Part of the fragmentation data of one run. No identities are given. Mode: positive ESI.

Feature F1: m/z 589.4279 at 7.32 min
           peak_mz Relative intensity
            97.104                  1
            99.082                  1
           118.130                  1
           166.164                  1
           261.197                  1
           284.330                  1
           411.360                  7
           412.369                  2
           587.553                  1
           589.427                100

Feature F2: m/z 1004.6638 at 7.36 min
           peak_mz Relative intensity
           234.224                  1
           758.513                  6
           759.519                  2
           760.520                  1
           944.632                  2
           945.619                  1
          1004.665                100

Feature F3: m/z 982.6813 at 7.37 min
           peak_mz Relative intensity
           255.168                 18
           270.221                 16
           340.259                 35
           346.258                 15
           368.254                100
           369.269                 14
           467.322                 38
           468.324                 15
           524.347                 42
           637.433                 13

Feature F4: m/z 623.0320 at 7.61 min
           peak_mz Relative intensity
           331.952                 13
           393.970                 23
           413.975                 16
           415.973                 15
           455.986                 23
           475.992                 23
           477.987                 42
           540.005                100
           558.016                 35
           623.030                 82

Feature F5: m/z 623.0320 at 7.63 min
           peak_mz Relative intensity
           331.955                 12
           393.970                 23
           413.976                 15
           415.970                 13
           455.985                 22
           475.993                 23
           477.989                 40
           540.006                100
           558.018                 33
           623.033                 90

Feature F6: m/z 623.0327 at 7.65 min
           peak_mz Relative intensity
           393.970                 24
           413.974                 17
           415.971                 13
           455.988                 21
           475.992                 21
           477.989                 39
           540.005                100
           541.007                 12
           558.015                 28
           623.032                 86

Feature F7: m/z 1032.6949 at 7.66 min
           peak_mz Relative intensity
           181.050                  4
           496.827                  2
           526.407                  3
           537.615                  3
           549.263                  3
           758.515                  9
           794.413                  2
           813.541                  3
          1030.681                  2
          1032.695                100

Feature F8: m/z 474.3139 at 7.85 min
           peak_mz Relative intensity
           174.038                  3
           250.061                 34
           251.068                  7
           306.126                 58
           307.126                 14
           362.187                100
           363.189                 17
           364.198                  2
           418.251                  8
           419.254                  4

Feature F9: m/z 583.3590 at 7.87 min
           peak_mz Relative intensity
           123.124                  4
           148.121                  4
           259.126                  5
           259.173                  4
           303.280                  4
           368.349                 13
           558.033                  4
           580.631                 26
           581.640                 11
           583.359                100

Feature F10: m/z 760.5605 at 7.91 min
           peak_mz Relative intensity
           138.093                 12
           156.104                  6
           184.074                100
           185.079                  8
           257.230                  6
           272.257                 20
           273.222                  7
           274.255                  6
           290.246                 11
           308.258                  8

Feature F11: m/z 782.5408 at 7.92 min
           peak_mz Relative intensity
           184.074                100
           201.035                 28
           202.047                 13
           203.052                 26
           207.998                 11
           390.296                 11
           404.308                 10
           405.223                 14
           593.326                 13
           782.536                 15

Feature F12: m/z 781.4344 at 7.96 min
           peak_mz Relative intensity
           181.047                 23
           184.073                100
           195.100                 22
           240.059                 21
           365.157                 21
           377.230                 35
           405.223                 62
           421.220                 52
           577.332                 25
           593.331                 50

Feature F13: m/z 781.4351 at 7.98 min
           peak_mz Relative intensity
           181.049                 11
           184.073                100
           265.143                 12
           365.157                 10
           377.229                 23
           405.222                 26
           421.217                 26
           577.328                 14
           593.329                 16
           638.385                 12

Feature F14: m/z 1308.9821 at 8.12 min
           peak_mz Relative intensity
           451.317                100
           452.320                 32
           453.324                  5
           469.327                 22
           470.331                  7
           492.343                  2
           879.647                  6
           880.652                  4

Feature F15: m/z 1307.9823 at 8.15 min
           peak_mz Relative intensity
           242.839                  6
           310.211                  7
           383.243                  6
           451.313                100
           452.321                 25
           453.323                 11
           469.325                 22
           573.161                  7
           614.048                  6
           879.677                  6

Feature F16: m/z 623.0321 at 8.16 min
           peak_mz Relative intensity
           393.969                 22
           413.977                 14
           415.972                 14
           455.986                 20
           475.994                 24
           477.988                 36
           540.006                 98
           558.017                 40
           620.705                 18
           623.031                100

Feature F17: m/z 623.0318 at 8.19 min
           peak_mz Relative intensity
           393.972                 20
           413.977                 14
           415.974                 13
           455.987                 18
           475.991                 21
           477.990                 33
           540.006                 97
           558.016                 31
           620.704                 21
           623.033                100

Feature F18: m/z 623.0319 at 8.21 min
           peak_mz Relative intensity
           393.971                 25
           413.976                 14
           415.972                 15
           455.988                 19
           475.992                 21
           477.989                 38
           540.007                100
           558.016                 28
           620.706                 22
           623.032                 94

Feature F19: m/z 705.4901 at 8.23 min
           peak_mz Relative intensity
           184.074                 50
           263.123                 53
           335.218                 34
           423.236                 48
           463.268                 51
           487.265                100
           575.356                 80
           576.363                 32
           577.369                 37
           617.398                 38

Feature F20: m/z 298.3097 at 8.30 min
           peak_mz Relative intensity
           145.102                  3
           159.066                  3
           179.107                  4
           189.168                  3
           200.203                  5
           215.117                  5
           256.266                  3
           259.097                  3
           278.225                  3
           298.309                100

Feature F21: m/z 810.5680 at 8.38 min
           peak_mz Relative intensity
           201.037                 64
           203.054                 38
           313.124                 26
           348.288                 43
           418.328                 31
           432.342                 25
           611.400                 21
           664.405                100
           665.405                 31
           810.567                 49

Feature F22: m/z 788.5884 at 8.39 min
           peak_mz Relative intensity
           138.092                 26
           184.074                100
           257.227                 10
           273.222                 10
           274.253                 13
           275.240                 15
           290.246                 20
           292.264                 12
           300.288                 28
           308.256                 12

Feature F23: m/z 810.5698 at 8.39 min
           peak_mz Relative intensity
           201.038                100
           203.053                 46
           348.282                 36
           418.331                 31
           432.341                 29
           610.388                 25
           640.401                 20
           664.403                 50
           665.404                 26
           810.569                 57

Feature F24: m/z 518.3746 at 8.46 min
           peak_mz Relative intensity
           249.063                  3
           270.315                  4
           305.130                 19
           306.137                  9
           361.192                100
           362.196                 20
           363.200                  4
           417.252                 32
           418.259                  8
           473.317                 14

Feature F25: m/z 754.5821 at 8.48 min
           peak_mz Relative intensity
           184.073                100
           185.077                  8
           245.229                  9
           257.225                  7
           274.251                 28
           275.245                 13
           292.257                 10
           556.488                  8
           575.512                  9
           576.511                  8

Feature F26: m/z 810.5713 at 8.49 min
           peak_mz Relative intensity
           184.073                 13
           202.037                 11
           207.996                 10
           340.388                 16
           354.408                 22
           666.420                100
           667.429                 20
           668.437                  8
           778.539                  8
           810.572                 26

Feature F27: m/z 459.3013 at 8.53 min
           peak_mz Relative intensity
           147.114                  8
           155.017                  3
           159.019                  5
           235.053                100
           236.057                 10
           291.115                 97
           292.120                 13
           347.175                 79
           348.177                 13
           403.246                  4

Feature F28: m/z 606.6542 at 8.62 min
           peak_mz Relative intensity
           219.172                  3
           267.266                  4
           284.328                  4
           296.328                  5
           323.329                  3
           352.396                  8
           590.653                  2
           591.664                  2
           604.659                  3
           606.654                100

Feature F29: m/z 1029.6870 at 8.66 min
           peak_mz Relative intensity
           335.216                 38
           557.346                 39
           629.371                 32
           669.402                 27
           683.447                 25
           685.460                 34
           699.441                 26
           941.600                 90
           942.607                 49
          1029.682                100

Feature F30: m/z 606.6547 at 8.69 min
           peak_mz Relative intensity
           195.100                  3
           267.268                  7
           275.204                  3
           284.324                  4
           323.328                  5
           352.394                 11
           571.425                  5
           588.634                  5
           604.684                 10
           606.654                100

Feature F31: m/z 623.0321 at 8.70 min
           peak_mz Relative intensity
           393.970                 26
           413.977                 15
           415.971                 12
           455.986                 21
           475.993                 23
           477.988                 42
           540.005                100
           558.018                 35
           620.706                 46
           623.032                 95

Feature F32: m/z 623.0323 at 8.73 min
           peak_mz Relative intensity
           393.970                 24
           413.976                 17
           415.973                 17
           455.986                 23
           475.995                 25
           477.990                 43
           540.006                 98
           558.014                 35
           620.706                 50
           623.031                100

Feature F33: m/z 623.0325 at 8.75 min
           peak_mz Relative intensity
           393.971                 19
           413.976                 15
           415.973                 15
           455.988                 19
           475.994                 20
           477.988                 41
           540.006                 88
           558.016                 30
           620.707                 51
           623.032                100

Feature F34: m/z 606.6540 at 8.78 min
           peak_mz Relative intensity
           267.264                  7
           296.328                  5
           323.332                 12
           326.372                  5
           340.391                  4
           347.179                  5
           352.395                  6
           590.676                  7
           604.656                  6
           606.653                100

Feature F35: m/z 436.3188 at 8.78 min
           peak_mz Relative intensity
           121.098                  4
           137.097                  4
           149.017                  6
           173.015                  4
           207.121                  6
           209.099                  5
           215.050                  4
           231.001                  6
           335.014                  4
           436.319                100

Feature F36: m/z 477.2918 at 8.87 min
           peak_mz Relative intensity
           147.117                 11
           253.042                100
           254.041                 22
           271.057                  6
           309.107                 38
           310.102                  7
           327.118                  6
           365.169                 21
           366.174                  6
           383.178                  7

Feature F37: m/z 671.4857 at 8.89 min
           peak_mz Relative intensity
           209.115                 16
           247.131                 22
           418.268                 17
           431.275                 53
           432.274                 15
           542.395                 32
           583.395                100
           584.399                 28
           653.475                 17
           671.483                 37

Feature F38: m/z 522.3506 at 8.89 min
           peak_mz Relative intensity
            95.086                 42
           149.047                 21
           190.905                 26
           268.300                 68
           270.309                 28
           284.333                 23
           291.168                 23
           300.266                 25
           309.101                 26
           520.580                100

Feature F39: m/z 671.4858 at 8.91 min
           peak_mz Relative intensity
           207.098                 15
           335.137                  8
           337.270                 11
           431.281                 13
           543.365                100
           544.366                 25
           545.374                  9
           583.398                 15
           584.410                  8
           671.488                 16

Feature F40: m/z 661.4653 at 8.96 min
           peak_mz Relative intensity
           109.108                 13
           195.101                 20
           291.202                  8
           326.373                  8
           383.232                 10
           405.231                 38
           406.230                 11
           467.374                 19
           489.350                 39
           661.459                100

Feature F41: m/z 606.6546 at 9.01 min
           peak_mz Relative intensity
           267.264                  3
           268.287                  3
           284.331                  3
           296.329                 13
           323.328                  5
           340.386                  5
           352.393                  3
           354.368                  3
           604.676                  4
           606.655                100

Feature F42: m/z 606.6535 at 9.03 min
           peak_mz Relative intensity
           267.264                  7
           268.269                  6
           282.316                  5
           284.331                  4
           296.325                  8
           323.330                  4
           340.389                  5
           352.397                  4
           590.658                  5
           606.653                100

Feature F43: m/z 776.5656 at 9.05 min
           peak_mz Relative intensity
           123.119                  1
           184.075                  1
           299.066                  1
           346.267                  1
           371.110                  1
           496.328                  1
           524.312                  1
           758.551                  1
           774.867                  1
           776.566                100

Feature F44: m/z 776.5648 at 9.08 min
           peak_mz Relative intensity
           163.108                  3
           173.118                  2
           184.072                  2
           496.315                  2
           522.378                  2
           617.414                  3
           706.646                  2
           707.656                  2
           774.888                  4
           776.566                100

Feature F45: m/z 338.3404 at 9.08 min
           peak_mz Relative intensity
            97.103                 11
           100.081                 30
           110.098                 34
           111.119                 10
           160.041                 11
           171.162                 16
           238.099                 12
           320.330                 26
           336.160                 10
           338.338                100

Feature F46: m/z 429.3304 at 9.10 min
           peak_mz Relative intensity
            95.089                 16
           133.098                  7
           149.134                 12
           165.091                 40
           191.110                 10
           233.161                  8
           261.178                  7
           282.321                 16
           301.136                  7
           429.329                100

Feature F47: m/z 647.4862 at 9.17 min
           peak_mz Relative intensity
           207.096                 60
           223.130                 41
           314.270                 51
           340.393                 64
           407.273                 84
           519.371                 76
           520.362                 64
           559.404                100
           629.455                 58
           647.482                 49

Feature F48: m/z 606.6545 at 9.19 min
           peak_mz Relative intensity
           267.266                  6
           284.333                  3
           296.332                  7
           323.326                  8
           352.394                  9
           382.092                  3
           590.639                  3
           590.668                  4
           604.644                  7
           606.655                100

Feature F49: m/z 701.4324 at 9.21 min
           peak_mz Relative intensity
           121.104                  9
           135.083                  7
           137.132                  9
           220.115                  5
           233.192                  5
           578.501                  5
           600.505                  5
           603.531                  6
           683.485                  6
           701.431                100

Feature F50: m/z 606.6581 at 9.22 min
           peak_mz Relative intensity
           267.266                  6
           268.268                  4
           284.326                  4
           296.331                 15
           300.327                  4
           323.332                  8
           340.408                  3
           352.389                 10
           604.659                  4
           606.655                100

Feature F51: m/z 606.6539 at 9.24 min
           peak_mz Relative intensity
           267.272                  5
           282.276                  4
           282.315                  5
           296.336                  6
           300.322                  5
           323.330                  8
           352.395                 10
           590.660                  5
           604.678                  7
           606.655                100

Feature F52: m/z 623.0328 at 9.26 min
           peak_mz Relative intensity
           331.956                 15
           393.972                 27
           413.976                 19
           455.991                 16
           475.993                 26
           477.991                 37
           540.005                 97
           558.015                 33
           620.706                 97
           623.033                100

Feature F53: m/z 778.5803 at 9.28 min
           peak_mz Relative intensity
           107.084                  3
           184.074                 17
           189.168                  4
           253.148                  5
           706.633                 10
           707.632                 12
           708.637                  5
           774.880                  5
           775.901                  7
           778.583                100

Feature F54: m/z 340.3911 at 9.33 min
           peak_mz Relative intensity
           111.118                  7
           116.074                  8
           153.129                  8
           199.086                  6
           296.337                  8
           322.348                  5
           323.118                  9
           338.350                  6
           340.391                100

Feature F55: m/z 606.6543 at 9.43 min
           peak_mz Relative intensity
           267.268                  5
           296.325                  6
           298.351                  3
           300.327                  5
           338.376                  3
           352.394                  8
           356.393                  5
           590.660                  5
           604.658                  8
           606.655                100

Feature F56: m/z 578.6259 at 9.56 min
           peak_mz Relative intensity
           267.266                  7
           270.321                 10
           296.324                  4
           300.322                 37
           324.359                  4
           326.375                  8
           352.396                  5
           576.423                  5
           576.639                 10
           578.623                100

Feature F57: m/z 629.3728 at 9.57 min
           peak_mz Relative intensity
           107.093                  4
           111.117                  4
           284.321                  4
           356.263                  4
           434.358                  4
           491.451                  9
           513.409                  4
           531.367                  4
           627.324                  4
           629.372                100

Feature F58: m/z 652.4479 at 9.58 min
           peak_mz Relative intensity
           439.207                 26
           440.206                 14
           495.267                 55
           496.271                 24
           551.329                 53
           552.329                 21
           607.395                 15
           648.730                 30
           649.739                100
           650.740                 34

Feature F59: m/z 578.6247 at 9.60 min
           peak_mz Relative intensity
           149.131                 13
           267.268                  9
           295.288                  8
           296.329                 12
           300.326                100
           301.220                 10
           301.329                  9
           326.386                  8
           328.362                  8
           576.645                 22

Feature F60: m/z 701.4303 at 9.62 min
           peak_mz Relative intensity
           135.114                  1
           246.137                  1
           251.135                  1
           313.274                  1
           397.308                  1
           600.503                  1
           603.531                  2
           625.393                  1
           699.582                  1
           701.428                100

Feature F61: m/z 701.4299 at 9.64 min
           peak_mz Relative intensity
           123.122                  3
           188.076                  4
           265.242                  4
           281.140                  4
           578.523                  3
           581.554                  4
           601.514                  5
           637.478                  5
           662.596                  4
           701.431                100

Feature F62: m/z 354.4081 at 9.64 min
           peak_mz Relative intensity
           354.081                  2
           354.309                  1
           354.376                 50
           354.407                100

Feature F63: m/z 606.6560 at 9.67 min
           peak_mz Relative intensity
           267.273                  5
           282.316                  3
           284.325                  5
           296.324                  9
           323.332                  7
           326.378                  4
           352.388                  6
           590.639                  4
           604.656                  4
           606.652                100

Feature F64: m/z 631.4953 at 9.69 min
           peak_mz Relative intensity
           362.188                  4
           418.250                 23
           419.255                  5
           474.312                100
           475.316                 34
           530.374                 65
           531.377                 25
           532.381                  5
           586.438                 43
           587.441                 17

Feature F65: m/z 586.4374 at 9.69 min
           peak_mz Relative intensity
           306.126                  4
           362.184                 16
           418.253                 39
           419.253                 10
           474.312                100
           475.317                 28
           476.317                  6
           530.371                 23
           531.379                 13
           586.438                  5

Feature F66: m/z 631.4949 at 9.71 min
           peak_mz Relative intensity
           418.249                 23
           474.310                100
           475.317                 30
           476.324                  8
           530.376                 49
           531.387                 17
           532.382                 11
           586.435                 25
           587.439                 11
           588.434                 10

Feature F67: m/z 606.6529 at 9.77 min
           peak_mz Relative intensity
           267.268                 13
           284.334                  4
           296.333                  6
           323.294                  4
           323.338                  4
           352.389                  6
           356.401                  3
           604.645                  8
           604.680                  7
           606.653                100

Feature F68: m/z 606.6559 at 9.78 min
           peak_mz Relative intensity
           267.266                  7
           284.322                  5
           296.280                  2
           296.329                  7
           323.331                  6
           328.355                  7
           352.393                  7
           590.656                  3
           604.651                  5
           606.655                100

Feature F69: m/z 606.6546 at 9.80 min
           peak_mz Relative intensity
           209.119                  7
           237.118                  4
           267.265                  6
           296.335                  7
           300.331                  4
           323.328                  5
           326.381                  6
           328.366                  4
           352.401                  7
           606.652                100

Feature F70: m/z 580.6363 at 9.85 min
           peak_mz Relative intensity
           239.236                  9
           268.305                  8
           296.326                 14
           300.324                 84
           301.332                 18
           326.369                  8
           338.375                  9
           578.542                  7
           578.641                100
           580.643                 69

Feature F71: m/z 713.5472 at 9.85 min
           peak_mz Relative intensity
           137.060                  6
           203.060                  5
           236.149                  9
           264.269                  5
           421.210                  5
           433.306                100
           434.312                 28
           435.302                 10
           711.471                  5
           713.552                 33

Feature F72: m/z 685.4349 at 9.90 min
           peak_mz Relative intensity
           135.080                  2
           179.105                  3
           201.029                  2
           273.171                  3
           423.197                  2
           497.274                  3
           629.362                 13
           630.383                  4
           683.554                  4
           685.434                100

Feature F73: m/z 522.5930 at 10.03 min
           peak_mz Relative intensity
           239.236                  4
           267.276                  4
           268.298                 11
           270.318                  5
           271.323                  3
           282.315                  3
           296.328                  8
           328.354                  5
           520.579                  4
           522.594                100

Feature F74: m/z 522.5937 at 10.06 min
           peak_mz Relative intensity
           267.266                  9
           268.270                  3
           268.294                  8
           270.313                  8
           282.317                 10
           284.322                  3
           296.331                  6
           328.352                  8
           520.577                 16
           522.592                100

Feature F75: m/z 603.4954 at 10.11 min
           peak_mz Relative intensity
            97.103                  4
           223.171                  2
           270.331                  3
           271.256                  2
           293.093                  3
           323.331                  2
           326.376                  5
           338.328                  2
           601.480                 11
           603.497                100

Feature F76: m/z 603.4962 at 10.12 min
           peak_mz Relative intensity
           298.309                 13
           324.324                  9
           349.211                 11
           356.370                 13
           435.315                 10
           559.085                  9
           601.430                 11
           601.480                 59
           601.526                 14
           603.495                100

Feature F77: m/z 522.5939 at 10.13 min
           peak_mz Relative intensity
           239.237                 15
           268.299                 13
           270.304                  6
           271.310                  6
           282.313                 13
           328.355                 13
           329.352                  6
           371.405                  5
           520.583                  5
           522.594                100

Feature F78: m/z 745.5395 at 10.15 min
           peak_mz Relative intensity
           247.131                 10
           335.220                 12
           433.306                100
           434.312                 26
           435.318                 13
           451.323                  9
           524.306                 10
           657.449                 31
           658.442                 20
           745.531                 13

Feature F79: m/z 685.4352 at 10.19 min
           peak_mz Relative intensity
           685.437                100

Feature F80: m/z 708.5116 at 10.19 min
           peak_mz Relative intensity
           439.205                 11
           495.265                 79
           496.268                 22
           551.328                100
           552.332                 34
           607.391                 81
           608.392                 31
           609.398                  7
           663.454                 41
           664.457                 23

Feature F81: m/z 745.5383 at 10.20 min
           peak_mz Relative intensity
           335.219                 20
           433.309                100
           434.314                 39
           491.316                 23
           492.320                 18
           493.320                 12
           505.330                 18
           616.443                 51
           617.453                 40
           745.541                 30

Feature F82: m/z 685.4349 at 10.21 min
           peak_mz Relative intensity
           685.435                100

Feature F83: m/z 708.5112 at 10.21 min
           peak_mz Relative intensity
           439.202                 18
           495.265                 90
           496.269                 27
           551.327                100
           552.331                 34
           607.391                 88
           608.395                 36
           609.397                  8
           663.454                 51
           664.457                 27

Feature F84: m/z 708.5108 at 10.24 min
           peak_mz Relative intensity
           439.202                 19
           495.265                100
           496.267                 29
           551.328                100
           552.331                 35
           607.391                 86
           608.395                 34
           609.401                  8
           663.453                 46
           664.456                 20

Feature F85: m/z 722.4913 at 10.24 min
           peak_mz Relative intensity
           439.201                  7
           495.265                 39
           496.268                 10
           551.327                 35
           552.331                 16
           607.390                 27
           608.394                 11
           663.453                 13
           664.455                  6
           685.434                100

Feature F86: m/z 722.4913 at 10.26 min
           peak_mz Relative intensity
           439.200                  4
           495.265                 26
           496.267                  7
           551.328                 23
           552.330                  8
           607.391                 15
           608.392                  8
           663.455                  8
           685.435                100
           686.437                  5

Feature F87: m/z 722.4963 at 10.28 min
           peak_mz Relative intensity
           439.203                  3
           495.264                 10
           496.266                  3
           551.329                 13
           552.331                  4
           607.392                  8
           608.395                  3
           663.459                  3
           685.436                100
           686.437                  5

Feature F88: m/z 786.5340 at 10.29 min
           peak_mz Relative intensity
           123.091                  5
           124.088                100
           125.070                  9
           125.088                 12
           495.258                  9
           551.334                  7
           607.400                  9
           663.445                  8
           720.651                 15
           721.655                  4

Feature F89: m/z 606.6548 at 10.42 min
           peak_mz Relative intensity
           267.268                 12
           270.309                  3
           296.328                  5
           323.334                  6
           328.356                  5
           340.393                  3
           352.387                  5
           590.651                  4
           604.647                  3
           606.653                100

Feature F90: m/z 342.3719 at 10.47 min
           peak_mz Relative intensity
           184.203                  9
           254.284                100
           255.287                 19
           256.299                 10
           272.293                 47
           273.298                 14
           282.319                 10
           310.347                 24
           340.395                 34
           342.367                  9

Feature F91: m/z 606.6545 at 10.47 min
           peak_mz Relative intensity
           267.269                 10
           282.316                  4
           296.335                  4
           323.338                  4
           328.359                  5
           340.394                  4
           356.378                  4
           590.647                  3
           604.643                  3
           606.656                100

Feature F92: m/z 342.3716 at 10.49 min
           peak_mz Relative intensity
           142.155                  7
           184.213                  9
           254.283                100
           255.286                 20
           272.292                 44
           273.292                 11
           282.317                 13
           311.348                  9
           340.394                 16
           342.373                 13

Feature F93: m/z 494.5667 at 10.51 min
           peak_mz Relative intensity
           163.075                  3
           240.272                  6
           242.274                  2
           284.328                  3
           300.326                  6
           325.153                  2
           366.402                  3
           478.510                  2
           492.536                  4
           494.563                100

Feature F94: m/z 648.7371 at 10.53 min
           peak_mz Relative intensity
           171.180                  2
           191.100                  3
           244.262                  2
           282.317                  4
           310.341                  3
           338.368                  2
           340.390                  5
           354.371                  3
           646.716                  8
           648.734                100

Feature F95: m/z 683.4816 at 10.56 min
           peak_mz Relative intensity
           151.041                  3
           221.157                  3
           282.317                  4
           313.274                  5
           337.273                  4
           430.285                  3
           615.494                100
           616.500                 44
           617.509                  9
           680.729                  4

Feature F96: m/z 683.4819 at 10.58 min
           peak_mz Relative intensity
           314.223                  6
           335.251                 10
           337.277                  9
           338.280                  7
           359.249                  6
           615.494                100
           616.500                 29
           617.512                  8
           680.717                  6
           681.616                  6

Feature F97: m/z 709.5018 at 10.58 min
           peak_mz Relative intensity
           245.091                  6
           339.282                  8
           495.271                  8
           551.336                 15
           607.397                 12
           609.400                  6
           641.513                100
           642.515                 52
           643.517                  8
           663.461                  8

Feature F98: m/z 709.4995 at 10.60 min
           peak_mz Relative intensity
           219.168                  7
           236.164                  7
           474.381                  6
           495.259                 11
           496.272                 12
           551.332                 19
           607.401                 11
           641.513                100
           642.510                 30
           643.508                  9

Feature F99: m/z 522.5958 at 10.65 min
           peak_mz Relative intensity
           268.301                  5
           270.314                 13
           296.325                  5
           300.328                  5
           328.358                  6
           352.357                  7
           356.384                  4
           370.365                 11
           520.577                  8
           522.593                100

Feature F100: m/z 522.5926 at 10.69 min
           peak_mz Relative intensity
           268.301                 11
           270.278                  6
           270.314                 12
           296.328                  6
           323.330                  6
           328.355                  5
           354.379                  5
           370.360                  5
           520.580                  5
           522.594                100

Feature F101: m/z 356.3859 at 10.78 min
           peak_mz Relative intensity
           205.042                  5
           211.108                  4
           228.262                  4
           232.099                  4
           338.379                  5
           354.407                100
           356.391                 15

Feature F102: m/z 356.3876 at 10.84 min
           peak_mz Relative intensity
           177.116                  5
           185.893                  4
           225.086                  4
           268.294                  5
           310.349                 27
           312.236                  4
           354.147                  5
           354.246                  4
           354.407                100
           356.386                 18

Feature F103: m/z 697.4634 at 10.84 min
           peak_mz Relative intensity
            95.050                 11
           351.248                  4
           379.283                100
           380.283                 33
           381.284                  4
           495.441                  7
           517.425                  5
           629.474                 86
           630.482                 35
           631.489                  8

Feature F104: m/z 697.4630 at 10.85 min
           peak_mz Relative intensity
            95.051                  9
           351.256                  4
           379.228                  4
           379.283                100
           380.289                 27
           381.294                  4
           407.318                  3
           629.473                 73
           630.479                 28
           631.474                  5

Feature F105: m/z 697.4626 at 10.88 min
           peak_mz Relative intensity
            95.051                  8
           351.248                  6
           379.283                100
           380.285                 25
           407.312                  4
           495.436                  5
           517.417                  5
           629.473                 66
           630.479                 32
           631.487                  4

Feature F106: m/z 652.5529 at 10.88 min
           peak_mz Relative intensity
           185.096                  8
           272.296                  8
           328.354                 15
           351.253                  9
           379.283                  8
           648.728                 13
           649.661                  7
           649.734                100
           650.672                 12
           650.737                 33

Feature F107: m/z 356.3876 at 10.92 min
           peak_mz Relative intensity
           228.261                  2
           282.313                 10
           283.318                  5
           300.286                  4
           300.325                100
           301.327                 20
           302.324                  4
           310.343                  4
           354.408                 34
           356.391                  6

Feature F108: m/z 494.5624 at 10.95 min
           peak_mz Relative intensity
           242.241                  3
           242.284                  3
           261.146                  3
           268.293                  6
           270.307                  4
           282.315                  6
           300.325                 66
           301.325                  9
           492.561                  4
           494.563                100

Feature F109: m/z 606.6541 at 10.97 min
           peak_mz Relative intensity
           267.262                  6
           284.331                  2
           296.334                  4
           323.330                  5
           326.375                  2
           328.353                  3
           352.396                  5
           356.401                  2
           604.651                  4
           606.654                100

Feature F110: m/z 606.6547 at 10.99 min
           peak_mz Relative intensity
           267.270                  6
           282.314                  4
           296.330                  4
           323.328                  3
           328.358                  5
           340.394                  4
           352.389                  6
           356.379                  2
           590.647                  3
           606.656                100

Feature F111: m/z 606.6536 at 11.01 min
           peak_mz Relative intensity
           267.266                  7
           284.330                  3
           296.330                  6
           297.335                  3
           328.357                  6
           352.393                  7
           356.386                  3
           590.657                  4
           604.676                  4
           606.653                100

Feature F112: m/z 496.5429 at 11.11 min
           peak_mz Relative intensity
           242.285                  3
           270.319                  2
           282.311                  8
           300.324                100
           301.328                 14
           336.808                  2
           494.565                 59

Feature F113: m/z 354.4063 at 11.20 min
           peak_mz Relative intensity
           136.120                  6
           139.116                  6
           187.050                  6
           200.067                  5
           251.157                  6
           338.376                 12
           354.407                100

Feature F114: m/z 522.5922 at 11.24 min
           peak_mz Relative intensity
           239.236                  7
           256.298                  2
           268.298                  8
           270.311                  5
           284.332                  3
           296.332                  4
           323.334                  3
           506.530                  2
           520.584                 14
           522.594                100

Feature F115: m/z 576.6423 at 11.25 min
           peak_mz Relative intensity
           239.241                 54
           268.293                 34
           284.322                 35
           295.299                 47
           296.333                 37
           300.323                 80
           312.359                 47
           340.391                 39
           574.622                 53
           576.642                100

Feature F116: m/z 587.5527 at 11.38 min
           peak_mz Relative intensity
           125.990                  4
           161.092                  4
           285.127                  3
           584.628                  7
           585.623                  5
           587.550                100

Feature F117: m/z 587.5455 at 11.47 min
           peak_mz Relative intensity
           149.029                  1
           286.981                  1
           322.306                  1
           326.376                  1
           391.987                  1
           395.239                  1
           490.335                  1
           585.373                  1
           587.545                100

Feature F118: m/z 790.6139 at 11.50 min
           peak_mz Relative intensity
           150.981                  3
           316.123                  3
           381.186                  3
           420.268                 22
           421.271                  9
           465.282                  3
           618.607                  3
           722.630                100
           723.624                 48
           724.631                 20

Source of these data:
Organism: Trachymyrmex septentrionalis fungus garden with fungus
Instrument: maXis
Material: fungus garden
Strain: JKS1884
Extract: dichloromethane-methanol 2:1
Method: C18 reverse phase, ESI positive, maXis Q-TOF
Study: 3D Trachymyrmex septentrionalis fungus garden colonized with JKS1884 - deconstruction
